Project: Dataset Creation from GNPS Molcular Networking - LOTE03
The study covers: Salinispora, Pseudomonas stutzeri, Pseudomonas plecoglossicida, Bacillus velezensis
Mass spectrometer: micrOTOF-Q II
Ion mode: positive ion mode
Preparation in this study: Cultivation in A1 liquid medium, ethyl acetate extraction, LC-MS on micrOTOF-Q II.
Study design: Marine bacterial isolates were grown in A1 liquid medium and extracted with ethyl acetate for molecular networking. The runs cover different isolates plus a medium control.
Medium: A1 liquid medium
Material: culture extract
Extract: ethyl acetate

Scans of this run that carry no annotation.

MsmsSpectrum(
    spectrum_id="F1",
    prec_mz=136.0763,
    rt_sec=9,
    mz=[91.051, 92.053, 88.730],
    relInt=[100, 29, 12]
)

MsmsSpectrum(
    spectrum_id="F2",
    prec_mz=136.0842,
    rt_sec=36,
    mz=[91.049, 92.053, 117.049, 91.985],
    relInt=[100, 34, 11, 4]
)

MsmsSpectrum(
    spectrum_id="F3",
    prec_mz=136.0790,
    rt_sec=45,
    mz=[91.052, 92.050, 68.873, 90.836],
    relInt=[100, 52, 29, 10]
)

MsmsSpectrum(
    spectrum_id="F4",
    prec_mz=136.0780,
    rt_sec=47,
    mz=[91.048, 92.050, 92.130, 120.041],
    relInt=[100, 21, 13, 13]
)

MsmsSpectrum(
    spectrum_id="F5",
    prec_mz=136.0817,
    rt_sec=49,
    mz=[91.047, 92.056, 118.050, 93.866, 96.908],
    relInt=[100, 45, 21, 16, 8]
)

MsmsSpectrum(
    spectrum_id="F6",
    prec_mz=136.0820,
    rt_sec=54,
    mz=[91.051, 92.047, 110.048, 99.187],
    relInt=[100, 43, 17, 6]
)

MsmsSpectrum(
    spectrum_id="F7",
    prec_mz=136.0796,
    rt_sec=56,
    mz=[91.046, 92.049, 120.048, 51.952],
    relInt=[100, 80, 17, 14]
)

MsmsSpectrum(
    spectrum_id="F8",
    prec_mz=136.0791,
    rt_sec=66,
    mz=[91.049, 91.120, 96.032, 90.992],
    relInt=[100, 12, 11, 6]
)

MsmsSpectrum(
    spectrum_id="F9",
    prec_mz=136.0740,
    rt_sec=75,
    mz=[91.047, 91.290, 59.884, 91.630],
    relInt=[100, 11, 6, 5]
)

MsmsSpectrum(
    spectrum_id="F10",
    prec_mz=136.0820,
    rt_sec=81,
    mz=[91.047, 92.052, 119.061, 91.875, 122.072],
    relInt=[100, 39, 24, 10, 7]
)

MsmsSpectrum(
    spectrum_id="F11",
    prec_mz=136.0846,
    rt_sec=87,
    mz=[91.044, 120.043, 92.070],
    relInt=[100, 45, 23]
)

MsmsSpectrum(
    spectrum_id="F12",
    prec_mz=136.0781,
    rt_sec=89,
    mz=[91.049, 92.048, 120.041],
    relInt=[100, 14, 12]
)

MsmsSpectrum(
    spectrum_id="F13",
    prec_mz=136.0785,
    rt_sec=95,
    mz=[91.049, 92.065, 91.798, 93.740, 91.470],
    relInt=[100, 17, 6, 6, 5]
)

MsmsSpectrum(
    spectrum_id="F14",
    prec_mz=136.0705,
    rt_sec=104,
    mz=[91.043, 92.063, 119.816, 120.030, 91.373, 90.580, 91.659, 119.574, 91.526],
    relInt=[100, 25, 23, 18, 10, 9, 6, 5, 5]
)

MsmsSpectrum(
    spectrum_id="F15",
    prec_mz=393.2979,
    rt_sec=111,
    mz=[393.295, 281.169, 301.223, 281.252, 127.074, 352.094, 346.008, 350.171, 323.216, 391.415, 327.215, 311.010, 344.103, 346.196, 282.716, 259.858],
    relInt=[100, 9, 8, 8, 7, 7, 6, 6, 5, 4, 3, 3, 3, 3, 2, 2]
)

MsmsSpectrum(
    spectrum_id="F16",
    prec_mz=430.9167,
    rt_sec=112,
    mz=[294.943, 90.970, 158.966, 365.255, 288.919, 331.213, 363.950, 343.042, 261.004, 315.134, 362.921, 300.988, 113.987, 260.743, 158.055],
    relInt=[100, 44, 39, 26, 26, 25, 24, 24, 23, 19, 18, 14, 11, 6, 6]
)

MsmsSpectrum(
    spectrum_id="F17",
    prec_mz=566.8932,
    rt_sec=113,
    mz=[362.926, 294.939, 430.911, 498.886, 364.924, 289.920, 363.944, 431.923, 295.960, 158.971, 313.279, 519.932, 250.094, 329.110],
    relInt=[100, 93, 30, 6, 6, 5, 5, 5, 4, 4, 4, 4, 4, 4]
)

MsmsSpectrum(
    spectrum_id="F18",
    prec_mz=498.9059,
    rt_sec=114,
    mz=[294.936, 362.906, 90.973, 158.963, 226.933, 362.811, 275.044, 301.128, 366.104, 430.909, 316.943, 365.126, 292.918, 496.261, 296.935, 332.009, 317.896, 427.930],
    relInt=[100, 59, 47, 23, 23, 18, 17, 17, 16, 16, 14, 13, 12, 11, 11, 11, 10, 10]
)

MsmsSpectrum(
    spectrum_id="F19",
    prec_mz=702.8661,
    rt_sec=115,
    mz=[362.919, 294.936, 430.922, 498.899, 431.995, 403.040, 301.211, 520.869, 321.972, 158.967, 269.941, 449.968, 90.992, 364.850, 444.941, 306.933, 323.052, 519.932],
    relInt=[100, 74, 73, 28, 14, 14, 12, 12, 11, 11, 10, 10, 10, 10, 10, 10, 10, 9]
)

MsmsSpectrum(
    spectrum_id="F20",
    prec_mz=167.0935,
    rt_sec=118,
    mz=[96.037, 122.065, 97.039, 150.060, 115.057, 139.102, 95.977, 110.076, 106.056, 108.037],
    relInt=[100, 41, 13, 8, 8, 7, 7, 6, 5, 5]
)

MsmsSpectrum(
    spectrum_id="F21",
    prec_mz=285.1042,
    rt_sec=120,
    mz=[283.074, 110.058, 118.080, 268.105, 95.054, 93.041, 109.072, 257.131, 123.084, 120.069, 103.055, 96.050, 108.055, 134.060, 265.071, 115.048, 107.042, 250.107],
    relInt=[100, 100, 66, 64, 53, 49, 42, 39, 38, 35, 34, 29, 29, 27, 27, 27, 25, 24]
)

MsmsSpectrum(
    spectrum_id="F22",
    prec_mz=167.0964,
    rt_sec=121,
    mz=[122.069, 96.033, 139.089, 94.055, 125.069, 123.073, 104.045, 106.052, 107.069, 108.087, 109.074, 150.095, 98.091, 95.058, 110.071, 149.067, 126.050, 93.063],
    relInt=[100, 22, 22, 18, 15, 15, 13, 12, 12, 12, 11, 11, 10, 8, 8, 7, 7, 7]
)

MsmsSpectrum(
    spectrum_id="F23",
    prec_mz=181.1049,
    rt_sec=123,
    mz=[110.061, 107.057, 119.060, 125.062, 122.063, 106.060, 108.057, 93.051, 136.084, 95.056, 98.055, 179.132, 94.051, 109.095, 147.052, 131.060, 96.044, 118.046],
    relInt=[100, 54, 44, 40, 33, 30, 22, 20, 19, 17, 17, 16, 15, 15, 14, 13, 12, 12]
)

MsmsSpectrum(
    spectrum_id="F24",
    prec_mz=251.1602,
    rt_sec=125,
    mz=[110.067, 122.068, 123.078, 124.079, 93.036, 102.084, 111.063, 107.048, 95.058, 136.066, 249.128],
    relInt=[100, 22, 17, 12, 10, 10, 7, 6, 6, 5, 5]
)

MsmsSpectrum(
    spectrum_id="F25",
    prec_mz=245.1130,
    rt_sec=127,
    mz=[125.069, 181.105, 113.032, 127.048, 110.056, 126.071, 98.056, 96.010, 153.092],
    relInt=[100, 27, 27, 17, 13, 12, 10, 6, 5]
)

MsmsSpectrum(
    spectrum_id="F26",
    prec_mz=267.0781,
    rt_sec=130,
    mz=[136.056, 107.050, 119.037, 96.041, 137.042, 110.052, 265.098, 108.039, 122.082, 100.073, 153.061, 94.033, 111.049, 115.042, 135.025, 109.052, 103.052, 152.038],
    relInt=[100, 46, 37, 27, 26, 19, 19, 18, 14, 10, 10, 9, 9, 9, 9, 9, 8, 8]
)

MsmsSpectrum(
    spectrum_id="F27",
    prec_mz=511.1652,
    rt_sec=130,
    mz=[267.077, 268.097, 269.099, 136.059, 265.091],
    relInt=[100, 46, 14, 8, 5]
)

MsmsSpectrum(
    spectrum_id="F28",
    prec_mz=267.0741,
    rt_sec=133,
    mz=[119.030, 136.056, 267.071, 96.037, 107.048, 137.032, 97.052, 105.042, 126.063, 109.033, 265.180, 95.055, 98.046, 108.041, 122.073, 130.123, 110.074, 265.021],
    relInt=[100, 89, 57, 54, 39, 20, 20, 20, 19, 18, 17, 16, 16, 12, 12, 12, 11, 7]
)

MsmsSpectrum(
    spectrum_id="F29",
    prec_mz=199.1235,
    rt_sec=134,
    mz=[153.094, 109.061, 125.068, 108.081, 91.051, 104.053, 94.991, 127.083, 130.062, 96.033, 97.078, 98.045, 118.061, 101.017, 123.098, 193.863, 107.049, 124.151],
    relInt=[100, 79, 68, 53, 45, 45, 39, 38, 37, 35, 33, 32, 31, 29, 26, 24, 22, 21]
)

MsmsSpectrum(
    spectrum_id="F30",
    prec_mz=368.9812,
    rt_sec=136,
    mz=[108.045, 126.051, 367.237, 106.060, 103.049, 326.034, 283.053, 94.055, 301.047, 325.082, 281.013, 252.024, 107.084, 245.080, 95.075, 267.156, 309.139, 296.100],
    relInt=[100, 16, 15, 13, 12, 12, 12, 11, 11, 11, 10, 10, 10, 9, 9, 9, 8, 8]
)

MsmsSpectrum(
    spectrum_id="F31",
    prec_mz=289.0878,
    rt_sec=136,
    mz=[155.083, 125.067, 181.094, 116.055, 136.082, 91.048, 98.051, 110.065, 94.031, 96.050, 127.083, 108.042, 153.117, 119.056, 146.074, 137.076, 113.044, 275.224],
    relInt=[100, 83, 41, 38, 37, 36, 36, 35, 34, 33, 31, 29, 27, 26, 24, 23, 22, 22]
)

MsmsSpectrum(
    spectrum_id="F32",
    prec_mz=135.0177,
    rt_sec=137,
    mz=[91.054, 91.799, 90.549, 92.965, 91.250, 96.216, 92.828],
    relInt=[100, 15, 12, 12, 7, 5, 4]
)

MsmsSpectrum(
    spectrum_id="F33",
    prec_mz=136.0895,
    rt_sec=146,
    mz=[91.047, 92.053, 95.269],
    relInt=[100, 16, 9]
)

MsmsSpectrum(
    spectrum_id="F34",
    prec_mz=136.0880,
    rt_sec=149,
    mz=[91.050, 92.039, 88.962],
    relInt=[100, 20, 11]
)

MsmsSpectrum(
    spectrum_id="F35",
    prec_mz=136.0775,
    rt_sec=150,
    mz=[91.048, 90.981, 92.048, 121.057],
    relInt=[100, 22, 10, 9]
)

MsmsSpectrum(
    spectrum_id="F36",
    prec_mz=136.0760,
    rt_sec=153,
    mz=[91.047, 90.969, 92.054, 121.163],
    relInt=[100, 18, 17, 9]
)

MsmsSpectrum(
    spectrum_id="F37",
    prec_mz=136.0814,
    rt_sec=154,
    mz=[91.047, 120.061, 92.039, 92.298],
    relInt=[100, 14, 5, 5]
)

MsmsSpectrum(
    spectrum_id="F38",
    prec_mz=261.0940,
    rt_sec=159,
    mz=[110.059, 197.089, 141.065, 113.071, 111.051, 95.059, 114.051, 125.076, 135.090, 86.054, 142.060, 212.154, 120.074, 123.072, 103.032, 153.067, 259.119, 112.023],
    relInt=[100, 39, 33, 25, 12, 11, 11, 8, 7, 7, 6, 6, 6, 5, 5, 5, 5, 5]
)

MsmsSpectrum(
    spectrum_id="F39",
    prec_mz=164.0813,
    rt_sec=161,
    mz=[105.064, 100.079, 118.033, 146.067, 120.056, 94.063, 92.045, 108.067, 109.046, 136.102, 96.018, 131.071, 106.060, 110.095, 104.066, 137.116, 108.128, 146.158],
    relInt=[100, 96, 76, 72, 68, 38, 36, 35, 35, 35, 33, 33, 29, 28, 14, 11, 9, 8]
)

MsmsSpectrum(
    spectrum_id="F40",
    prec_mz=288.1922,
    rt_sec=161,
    mz=[288.192, 270.188, 118.071, 110.046, 100.066, 127.042, 95.045, 130.079, 138.021, 272.102, 97.064, 98.098, 148.913, 268.065, 119.017, 109.067, 111.044, 154.092],
    relInt=[100, 11, 4, 4, 3, 2, 2, 2, 2, 2, 2, 2, 2, 2, 2, 2, 2, 2]
)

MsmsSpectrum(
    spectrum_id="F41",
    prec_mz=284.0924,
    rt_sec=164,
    mz=[110.040, 152.056, 153.040, 267.032, 154.042, 135.034, 128.050, 268.062, 136.041, 107.060, 128.967, 94.025, 151.881, 265.032, 125.989, 109.043, 113.037, 111.053],
    relInt=[100, 79, 56, 45, 32, 31, 18, 18, 15, 15, 15, 14, 14, 14, 14, 13, 13, 12]
)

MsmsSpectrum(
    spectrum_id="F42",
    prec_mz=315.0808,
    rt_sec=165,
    mz=[97.023, 113.038, 313.155, 111.063, 282.033, 169.974, 285.042, 313.262, 98.023, 134.054, 299.174, 107.093, 119.025, 122.057, 283.078, 286.051, 299.292, 124.072],
    relInt=[100, 18, 15, 9, 9, 8, 8, 8, 7, 7, 7, 7, 6, 6, 5, 5, 5, 5]
)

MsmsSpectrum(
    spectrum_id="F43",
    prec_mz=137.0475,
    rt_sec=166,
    mz=[91.048, 92.024, 120.060, 93.047],
    relInt=[100, 32, 32, 30]
)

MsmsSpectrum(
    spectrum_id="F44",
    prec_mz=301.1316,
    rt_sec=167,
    mz=[301.130, 110.064, 93.037, 273.127, 98.057, 284.098, 125.071, 116.103, 96.041, 274.144, 141.992, 285.176, 154.039, 285.105, 150.814, 95.073, 107.050, 256.259],
    relInt=[100, 16, 14, 12, 9, 7, 5, 5, 5, 5, 4, 4, 4, 4, 4, 3, 3, 3]
)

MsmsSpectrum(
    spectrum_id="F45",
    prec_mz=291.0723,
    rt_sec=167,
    mz=[274.131, 91.048, 86.053, 158.058, 95.052, 96.043, 97.006, 125.071, 275.053, 136.086, 106.062, 144.031, 123.058, 111.053, 71.901],
    relInt=[100, 89, 86, 84, 70, 60, 59, 59, 59, 57, 56, 56, 52, 43, 24]
)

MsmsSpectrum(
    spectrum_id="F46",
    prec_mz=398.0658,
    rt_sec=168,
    mz=[285.047, 284.058, 114.041, 267.044, 324.040, 124.081, 122.068, 113.018, 323.065, 354.089, 205.143, 396.159, 109.017, 338.029, 396.319, 269.026, 357.063, 293.026],
    relInt=[100, 47, 36, 28, 24, 23, 22, 21, 21, 20, 19, 18, 16, 16, 16, 16, 16, 14]
)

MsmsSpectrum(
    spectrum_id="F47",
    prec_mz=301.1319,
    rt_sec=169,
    mz=[301.128, 273.137, 110.069, 284.115, 119.045, 283.127, 107.043, 95.058, 274.135, 93.036, 138.061, 94.051, 255.121, 103.050, 136.075, 91.046, 111.051, 122.063],
    relInt=[100, 20, 14, 5, 4, 3, 3, 2, 2, 2, 2, 2, 2, 2, 2, 2, 2, 1]
)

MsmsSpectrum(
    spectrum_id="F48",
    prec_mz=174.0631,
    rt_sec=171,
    mz=[102.041, 103.047, 130.061, 91.046, 128.042, 117.051, 129.048, 101.031, 86.053, 146.060, 105.037, 93.051, 92.055, 102.908, 115.068, 97.061, 115.998, 131.065],
    relInt=[100, 51, 49, 34, 25, 23, 17, 12, 10, 10, 10, 9, 8, 8, 8, 7, 7, 7]
)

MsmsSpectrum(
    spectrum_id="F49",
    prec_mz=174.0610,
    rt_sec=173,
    mz=[102.045, 103.049, 129.050, 130.058, 146.058, 174.062, 117.051, 128.052, 91.057, 115.053, 101.012, 104.057, 111.066, 118.063, 105.054, 116.067, 131.066, 98.083],
    relInt=[100, 58, 17, 16, 12, 11, 11, 9, 8, 7, 7, 7, 7, 7, 6, 5, 5, 4]
)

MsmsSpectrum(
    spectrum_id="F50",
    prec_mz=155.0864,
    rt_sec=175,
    mz=[127.083, 99.089, 105.034, 137.082, 98.057, 94.059, 140.071, 101.856, 107.063],
    relInt=[100, 76, 25, 25, 24, 22, 13, 9, 8]
)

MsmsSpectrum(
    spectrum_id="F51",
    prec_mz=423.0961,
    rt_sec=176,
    mz=[393.199, 100.956, 98.059, 362.104, 405.160, 125.078, 339.051, 296.024, 336.297, 90.091, 113.007, 394.101, 277.064, 386.137, 112.079, 407.087, 336.056, 271.993],
    relInt=[100, 82, 70, 67, 67, 65, 56, 55, 55, 51, 49, 49, 48, 48, 47, 47, 45, 42]
)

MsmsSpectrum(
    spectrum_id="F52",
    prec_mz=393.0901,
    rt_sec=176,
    mz=[149.020, 121.034, 122.040, 307.000, 269.112, 381.114, 123.068, 311.038, 94.061, 110.054, 117.046, 374.118, 91.057, 282.011, 342.104, 365.102, 363.041, 373.956],
    relInt=[100, 58, 43, 38, 33, 30, 29, 29, 28, 27, 27, 27, 24, 24, 24, 24, 24, 24]
)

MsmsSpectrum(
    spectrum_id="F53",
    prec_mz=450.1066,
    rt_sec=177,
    mz=[353.056, 267.086, 324.074, 335.060, 450.111, 419.077, 352.043, 313.067, 364.080, 420.106, 284.021, 383.057, 319.075, 354.064, 322.090, 381.085, 325.021, 363.090],
    relInt=[100, 83, 60, 51, 47, 30, 26, 24, 23, 23, 21, 21, 19, 19, 19, 16, 15, 15]
)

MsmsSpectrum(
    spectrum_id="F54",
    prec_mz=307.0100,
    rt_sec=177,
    mz=[155.081, 127.087, 110.057, 98.057, 99.083, 266.024, 114.946, 277.130],
    relInt=[100, 57, 21, 20, 11, 6, 4, 4]
)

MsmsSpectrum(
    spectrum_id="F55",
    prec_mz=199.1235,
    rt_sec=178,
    mz=[125.065, 97.073, 98.054, 126.070, 123.090, 99.035, 128.937, 96.033, 116.062, 124.104, 155.077, 93.065, 110.048, 104.052, 121.066, 109.092, 140.075, 127.963],
    relInt=[100, 42, 27, 23, 23, 21, 21, 19, 19, 18, 18, 17, 17, 16, 16, 16, 15, 15]
)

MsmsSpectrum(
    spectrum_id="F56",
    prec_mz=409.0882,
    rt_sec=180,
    mz=[381.086, 255.012, 382.085, 309.020, 300.070, 98.053, 335.093, 164.096, 273.022, 380.111, 376.035, 101.009, 102.086, 311.146, 95.055, 383.094, 283.006, 207.996],
    relInt=[100, 48, 33, 26, 21, 19, 19, 16, 15, 15, 14, 13, 13, 13, 13, 13, 12, 12]
)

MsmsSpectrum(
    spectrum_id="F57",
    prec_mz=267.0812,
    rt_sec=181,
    mz=[267.078, 124.070, 265.111, 108.057, 111.060, 116.027, 114.119, 110.094, 107.029, 116.101, 111.121, 244.093, 127.047, 106.957, 99.964, 95.047, 95.109],
    relInt=[100, 32, 28, 27, 26, 21, 20, 20, 19, 19, 18, 18, 17, 10, 9, 5, 4]
)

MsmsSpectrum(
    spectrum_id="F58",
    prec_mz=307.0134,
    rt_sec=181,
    mz=[155.082, 127.083, 98.052, 99.087, 107.047, 100.067],
    relInt=[100, 76, 22, 15, 5, 4]
)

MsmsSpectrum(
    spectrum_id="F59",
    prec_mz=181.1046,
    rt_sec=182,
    mz=[96.044, 107.068, 109.071, 111.032, 95.087, 102.034, 125.068, 110.032, 114.054, 123.127],
    relInt=[100, 39, 34, 33, 32, 29, 29, 28, 26, 8]
)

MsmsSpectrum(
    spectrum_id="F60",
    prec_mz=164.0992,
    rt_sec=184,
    mz=[121.051, 120.042, 93.019, 107.026, 119.028, 94.034, 105.067, 109.044, 122.065, 108.050, 104.048, 149.070, 92.029, 102.058, 100.072, 101.071, 123.064, 103.050],
    relInt=[100, 68, 55, 53, 49, 43, 42, 38, 35, 28, 27, 24, 22, 20, 17, 17, 17, 12]
)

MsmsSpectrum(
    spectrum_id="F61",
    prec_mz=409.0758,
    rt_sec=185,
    mz=[381.087, 296.028, 404.103, 382.079, 267.079, 254.993, 273.003, 164.094, 363.060, 98.055, 379.200, 406.098, 337.063, 110.961, 168.074, 122.061, 110.055, 274.000],
    relInt=[100, 52, 52, 51, 33, 32, 31, 26, 24, 20, 16, 16, 15, 14, 14, 13, 13, 13]
)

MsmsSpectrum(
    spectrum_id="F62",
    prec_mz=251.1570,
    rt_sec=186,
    mz=[110.067, 93.038, 127.054, 109.040, 95.053, 119.042, 91.052, 108.049, 111.070],
    relInt=[100, 23, 17, 11, 7, 7, 6, 4, 4]
)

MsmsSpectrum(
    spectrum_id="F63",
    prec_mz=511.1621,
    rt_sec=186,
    mz=[267.077, 268.076, 269.081],
    relInt=[100, 17, 11]
)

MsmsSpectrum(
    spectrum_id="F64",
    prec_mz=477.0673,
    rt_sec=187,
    mz=[381.088, 267.082, 404.098, 340.999, 313.076, 382.076, 477.074, 268.080, 363.084, 383.068, 288.985, 356.096, 343.009, 270.053, 324.943, 322.994, 283.060, 347.024],
    relInt=[100, 80, 54, 37, 19, 19, 17, 17, 16, 15, 14, 14, 13, 13, 12, 11, 10, 10]
)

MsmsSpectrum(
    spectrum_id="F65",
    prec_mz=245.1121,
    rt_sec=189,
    mz=[125.069, 181.099, 98.056, 126.068, 153.095, 110.060, 109.073, 127.048, 97.059, 96.039],
    relInt=[100, 22, 13, 12, 7, 7, 5, 5, 4, 4]
)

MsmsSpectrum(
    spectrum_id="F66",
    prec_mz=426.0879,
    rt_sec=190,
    mz=[338.060, 107.053, 272.008, 290.032, 352.037, 424.176, 97.025, 380.076, 273.188, 342.184, 356.028, 395.109, 307.084, 268.071, 317.013, 398.094, 111.057, 316.111],
    relInt=[100, 87, 73, 70, 68, 57, 52, 52, 48, 48, 48, 47, 46, 45, 45, 43, 42, 42]
)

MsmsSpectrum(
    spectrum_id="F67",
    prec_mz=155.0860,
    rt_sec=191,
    mz=[127.086, 99.084, 98.053, 128.083, 100.085, 124.106, 125.053, 93.036, 99.971],
    relInt=[100, 84, 72, 23, 21, 13, 13, 10, 4]
)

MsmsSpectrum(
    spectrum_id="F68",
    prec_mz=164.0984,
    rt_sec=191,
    mz=[121.045, 94.034, 120.039, 105.061, 109.040, 122.050, 107.027, 123.068, 149.077, 95.047, 108.052, 119.048, 92.020, 133.061, 93.037, 96.050, 152.036, 104.051],
    relInt=[100, 76, 58, 44, 37, 32, 27, 24, 23, 21, 21, 18, 16, 15, 14, 13, 12, 11]
)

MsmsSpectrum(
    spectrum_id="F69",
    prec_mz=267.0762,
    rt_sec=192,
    mz=[267.073, 100.069, 155.075, 99.085, 106.080, 105.070, 110.060, 132.025, 160.024, 151.045, 111.006],
    relInt=[100, 16, 14, 13, 12, 12, 11, 11, 10, 10, 3]
)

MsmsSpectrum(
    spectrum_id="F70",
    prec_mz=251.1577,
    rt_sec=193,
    mz=[110.069, 93.038, 95.054, 111.069, 109.064],
    relInt=[100, 20, 12, 10, 4]
)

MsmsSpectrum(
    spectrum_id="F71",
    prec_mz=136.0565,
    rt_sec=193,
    mz=[91.044, 93.047, 92.055, 107.060, 95.055, 120.066],
    relInt=[100, 42, 31, 25, 21, 5]
)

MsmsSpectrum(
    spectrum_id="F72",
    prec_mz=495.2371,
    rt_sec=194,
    mz=[110.069, 251.150, 111.070, 267.079, 95.052, 317.022, 252.151, 93.040, 282.114, 123.060],
    relInt=[100, 21, 14, 9, 7, 6, 6, 6, 5, 4]
)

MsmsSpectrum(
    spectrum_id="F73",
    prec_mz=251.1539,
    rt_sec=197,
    mz=[110.069, 251.151, 93.038, 111.069, 95.055],
    relInt=[100, 21, 19, 9, 5]
)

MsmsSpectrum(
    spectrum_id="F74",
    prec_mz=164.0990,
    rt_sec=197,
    mz=[121.054, 120.051, 94.037, 93.022, 105.059, 119.032, 104.045, 164.097, 122.049, 95.049, 107.031, 123.062, 149.061, 108.049, 100.082, 116.044, 106.063, 124.043],
    relInt=[100, 49, 36, 31, 27, 23, 22, 22, 18, 16, 16, 14, 14, 13, 13, 11, 11, 10]
)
